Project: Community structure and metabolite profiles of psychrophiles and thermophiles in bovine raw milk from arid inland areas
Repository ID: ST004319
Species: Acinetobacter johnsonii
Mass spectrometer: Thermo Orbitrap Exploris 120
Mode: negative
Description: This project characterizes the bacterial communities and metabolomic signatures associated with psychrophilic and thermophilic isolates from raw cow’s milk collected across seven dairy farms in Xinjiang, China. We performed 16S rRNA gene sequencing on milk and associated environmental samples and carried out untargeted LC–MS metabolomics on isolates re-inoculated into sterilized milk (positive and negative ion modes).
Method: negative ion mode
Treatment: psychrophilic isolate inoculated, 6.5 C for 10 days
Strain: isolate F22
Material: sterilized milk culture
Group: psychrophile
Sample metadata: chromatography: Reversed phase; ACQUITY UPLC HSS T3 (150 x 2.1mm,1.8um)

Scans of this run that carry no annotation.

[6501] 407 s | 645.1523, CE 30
(78.9593,31);(116.9291,34);(152.9962,83);(255.2333,70);(391.2350,40);(399.0842,36);(409.1949,48);(511.1698,96);(512.1705,284);(513.1686,219);(627.5228,999);(628.5261,48)

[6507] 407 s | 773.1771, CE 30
(116.9289,123);(152.9961,42);(168.0436,47);(178.8852,64);(196.8955,110);(281.2494,999);(282.2524,70);(283.2648,202);(309.2806,74);(546.4880,30);(640.9983,55)

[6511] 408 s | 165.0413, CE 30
(93.0017,32);(149.0101,999);(150.0099,34);(165.0414,462)

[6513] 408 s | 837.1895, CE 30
(116.9293,780);(152.9965,569);(168.0441,300);(241.0128,999);(255.2343,649);(259.0240,428);(269.2496,489);(279.2330,281);(281.2489,565);(282.2540,389);(283.2651,851);(284.2654,407);(471.0866,214);(491.0902,362);(511.0937,409);(531.1058,241);(551.1116,433);(571.1172,314);(611.1232,358);(631.1381,353);(704.2338,298);(705.2293,221);(722.2514,257);(747.4626,230);(785.6527,321);(786.6611,520);(818.3288,566);(819.3234,484)

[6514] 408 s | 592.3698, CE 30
(152.9961,442);(237.0970,297);(264.0834,275);(265.0901,138);(279.2331,729);(281.2507,188);(322.0912,190);(332.0992,327);(377.2167,145);(378.1107,86);(394.2195,666);(395.2258,999);(396.2332,139);(461.0125,91);(462.2347,471);(487.6902,97);(507.3530,123);(551.3417,697);(558.3830,135)

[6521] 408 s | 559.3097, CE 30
(91.0937,31);(97.0665,102);(175.0406,953);(193.0513,69);(225.1878,131);(226.1911,48);(227.2023,223);(255.2336,46);(279.2343,42);(307.2303,51);(383.3553,84);(391.2355,999);(392.2383,121);(423.1839,66);(495.2298,155);(496.2282,50);(512.4714,34);(515.4064,38);(523.3372,50);(527.3780,44);(559.3069,417)

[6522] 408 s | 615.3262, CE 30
(283.2652,999);(342.3037,130);(393.1964,346);(394.1954,80);(409.2050,139);(410.2068,90);(412.1877,83);(551.3104,777);(552.3101,213);(610.9400,68)

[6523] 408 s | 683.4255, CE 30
(505.3221,999);(506.3237,140)

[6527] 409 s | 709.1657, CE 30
(78.9594,210);(116.9293,177);(134.8235,182);(152.9969,523);(241.2185,999);(242.2223,688);(253.2180,352);(255.2332,815);(256.2365,405);(274.8813,314);(277.2190,352);(279.2343,737);(281.2503,185);(373.7199,180);(383.0714,239);(388.9675,414);(399.4078,176);(437.1661,167);(443.0890,317);(463.0987,257);(483.1045,235);(512.1714,266);(541.2521,513);(583.3014,769);(649.1328,180);(655.3400,336);(690.4614,340);(691.4456,316)

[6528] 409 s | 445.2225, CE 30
(218.8284,691);(360.1581,999);(361.1577,864);(377.3964,626)

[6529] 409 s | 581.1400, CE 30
(97.8917,100);(152.9963,681);(255.2336,788);(256.2380,166);(279.2339,999);(280.2372,236);(281.2496,301);(448.3145,102);(500.7418,96);(534.1425,160);(535.1374,231);(536.1378,123)

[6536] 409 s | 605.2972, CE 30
(116.9290,44);(255.2335,242);(393.1963,999);(394.1984,107);(411.2076,37);(469.2143,39);(551.3099,920);(552.3118,140)

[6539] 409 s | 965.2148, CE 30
(116.9291,655);(155.1217,215);(255.2334,195);(269.2507,255);(277.2164,211);(279.2346,423);(281.2475,243);(499.0778,235);(519.0859,243);(539.0860,232);(559.0956,302);(579.1052,546);(599.1092,685);(619.1121,999);(639.1258,727);(659.1268,520);(679.1327,469);(699.1415,380);(719.1471,396);(739.1546,423)

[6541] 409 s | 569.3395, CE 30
(391.2349,999);(392.2372,128);(505.3220,31);(523.3324,44)

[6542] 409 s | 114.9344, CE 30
(71.0141,6);(97.9315,27);(114.9345,999)

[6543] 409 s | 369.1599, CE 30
(59.0137,110);(158.9148,98);(171.1403,725);(172.1430,120);(225.2780,105);(323.3334,999);(324.1584,128);(324.3373,280)

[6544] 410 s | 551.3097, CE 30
(149.1540,38);(225.2230,64);(231.8262,41);(268.2659,64);(271.6973,44);(428.6772,40);(463.2742,60);(494.2329,679);(495.1423,85);(495.2304,999);(496.2331,126);(512.2444,119);(513.2440,184);(522.4973,93)

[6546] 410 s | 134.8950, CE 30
(134.0479,11);(134.8665,42);(134.8951,999);(134.9166,7);(134.9221,7);(134.9395,7)

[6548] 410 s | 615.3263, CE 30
(78.9593,61);(209.0238,58);(283.2657,999);(284.2693,124);(288.8730,71);(393.1974,251);(394.1976,155);(499.1860,60);(551.3112,396);(552.3129,686);(553.3116,136);(570.5236,112);(598.4255,77)

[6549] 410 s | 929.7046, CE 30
(99.9262,49);(116.9290,999);(117.9292,43)

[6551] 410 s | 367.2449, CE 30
(124.9599,572);(223.2475,579);(323.2992,999);(324.8763,585)

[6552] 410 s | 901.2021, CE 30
(114.9344,402);(116.9289,999);(117.9294,115);(122.8359,61);(172.9429,72);(283.2667,79);(515.0906,132);(535.0967,140);(555.1023,164);(575.1091,185);(595.1207,154);(615.1236,104);(635.1321,113);(675.1378,143);(692.6623,69);(695.1596,76);(749.4492,111);(750.4575,270);(761.6467,85);(768.4747,129)

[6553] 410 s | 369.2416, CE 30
(112.1164,80);(168.9901,177);(171.1397,999);(323.1539,208);(323.3339,768)

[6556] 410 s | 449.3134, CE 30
(50.9852,63);(116.0728,93);(159.0856,292);(195.1492,57);(225.0062,70);(239.8700,54);(243.8159,55);(269.0355,325);(270.0370,246);(271.0327,999);(353.3452,82);(387.3300,121);(389.3116,73);(391.2164,257);(393.1955,80);(403.1345,60);(403.3149,106);(449.3179,145)

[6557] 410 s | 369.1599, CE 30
(123.1504,125);(171.1395,999);(238.8552,122);(323.3338,855);(324.3351,159)

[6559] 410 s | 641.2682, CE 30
(116.9289,999);(117.9301,48);(178.9196,49);(203.0474,59);(213.8704,51);(278.3278,46);(463.0973,49);(463.2750,918);(464.2789,65);(470.2107,131);(471.2124,129);(472.2139,49);(505.3214,754);(506.3258,114);(508.3205,141);(534.2738,50);(579.3329,58);(594.5541,77)

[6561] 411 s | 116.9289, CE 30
(99.9261,22);(116.9289,999)

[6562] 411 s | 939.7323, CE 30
(116.9291,999);(149.9046,142);(241.2165,154);(243.0499,124);(281.1697,134);(281.2488,131);(322.9479,125);(369.3411,132);(393.2011,160);(514.0942,159);(542.2020,137);(551.3135,211);(615.2213,142)

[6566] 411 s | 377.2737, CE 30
(90.6976,700);(106.6637,837);(145.3065,817);(179.9049,893);(180.2999,999);(186.8566,784);(188.6758,736)

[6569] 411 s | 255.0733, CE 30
(87.9191,999);(101.8805,984);(123.0699,981)

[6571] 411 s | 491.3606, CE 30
(96.9604,49);(433.2645,999);(434.2651,115)

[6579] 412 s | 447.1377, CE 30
(225.0079,49);(269.0344,999);(270.0383,64)

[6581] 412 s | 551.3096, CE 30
(225.2228,31);(394.1989,32);(395.1949,43);(463.2735,58);(493.2307,58);(494.1407,32);(494.2332,619);(495.2305,999);(496.2332,108);(512.2433,98);(513.2430,149);(522.4926,55)

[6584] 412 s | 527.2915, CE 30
(116.9287,104);(391.1688,32);(391.2351,999);(392.2379,124);(393.2371,42);(394.2384,52);(463.2763,32);(465.2574,54);(481.2858,50)

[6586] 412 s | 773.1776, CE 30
(116.9289,147);(152.9963,48);(168.0436,37);(196.8954,145);(281.2495,999);(282.2528,77);(283.2651,170);(309.2807,63);(641.0005,64)

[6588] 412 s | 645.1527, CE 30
(78.9594,31);(116.9292,31);(152.9963,105);(253.2206,34);(255.2352,62);(391.2340,57);(409.2009,41);(511.1657,95);(512.1713,248);(513.1684,177);(627.5225,999);(628.5193,43)

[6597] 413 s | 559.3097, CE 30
(84.1077,160);(175.0410,706);(227.2042,224);(391.2371,999);(530.6727,162);(559.3079,408)

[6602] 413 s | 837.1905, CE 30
(116.9290,999);(117.9290,127);(152.9966,292);(241.0143,592);(252.2252,133);(255.2347,337);(259.0220,237);(269.2495,377);(279.2325,197);(281.2499,219);(282.2532,207);(283.2642,578);(284.2679,274);(405.2419,137);(451.0765,121);(471.0811,144);(491.0873,138);(511.0931,201);(531.1008,233);(551.1111,229);(704.2234,183);(705.2430,232);(722.2419,304);(723.2426,187);(747.4572,147);(786.6601,284);(818.3176,357);(819.3252,502)

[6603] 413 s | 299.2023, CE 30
(281.0521,5);(299.2027,999)

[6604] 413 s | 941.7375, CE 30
(116.9292,999);(117.9290,271);(255.2333,198);(281.2475,225);(529.9542,102)

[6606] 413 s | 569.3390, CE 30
(391.2351,999);(392.2374,540);(393.2362,75);(523.3323,31);(524.3339,35)

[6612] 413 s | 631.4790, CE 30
(299.2025,999);(300.2062,63);(461.1004,118);(462.0962,41);(463.0974,87);(585.3001,181);(586.2983,34)

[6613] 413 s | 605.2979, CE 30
(68.9144,31);(98.9567,53);(116.9292,100);(255.2340,276);(393.1960,999);(394.2001,107);(469.2153,61);(551.2002,42);(551.3088,809);(552.3167,129);(560.4127,32)

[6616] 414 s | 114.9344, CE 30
(97.9317,21);(114.9345,999)

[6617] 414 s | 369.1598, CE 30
(57.9611,171);(100.8899,135);(171.1401,428);(242.7353,135);(297.9426,141);(323.3322,999);(324.3356,285)

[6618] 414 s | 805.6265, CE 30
(168.0442,48);(255.2336,395);(256.2369,111);(281.2494,771);(282.2529,359);(283.2646,75);(627.5229,999);(628.5260,169);(759.6275,46)

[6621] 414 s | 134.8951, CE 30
(134.0477,9);(134.8664,43);(134.8951,999);(134.9168,6);(134.9222,7);(134.9396,5)

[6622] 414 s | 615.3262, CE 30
(281.2483,50);(283.2648,999);(342.3029,70);(393.1978,189);(396.1995,57);(410.2068,146);(551.3099,389);(552.3064,82);(568.5292,94)

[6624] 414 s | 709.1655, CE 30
(78.9594,111);(116.9295,174);(152.9966,371);(241.2178,870);(242.2216,482);(253.2201,179);(255.2347,523);(256.2371,334);(269.2495,121);(274.8824,201);(277.2224,130);(279.2333,361);(281.2509,130);(299.2031,999);(388.9705,241);(390.9661,189);(391.2346,195);(409.2453,256);(438.3696,160);(443.0895,120);(463.0933,145);(497.6860,110);(513.1691,148);(523.1203,153);(541.2549,506);(583.3005,507);(655.3403,148);(690.4482,161)

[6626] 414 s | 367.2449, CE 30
(93.0052,44);(135.0240,44);(299.2043,159);(309.1043,156);(349.1695,999);(350.1732,132)

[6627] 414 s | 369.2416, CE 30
(53.9610,138);(147.0708,160);(152.8304,137);(168.9903,415);(171.1407,333);(323.1546,265);(323.3333,999);(351.1990,166)
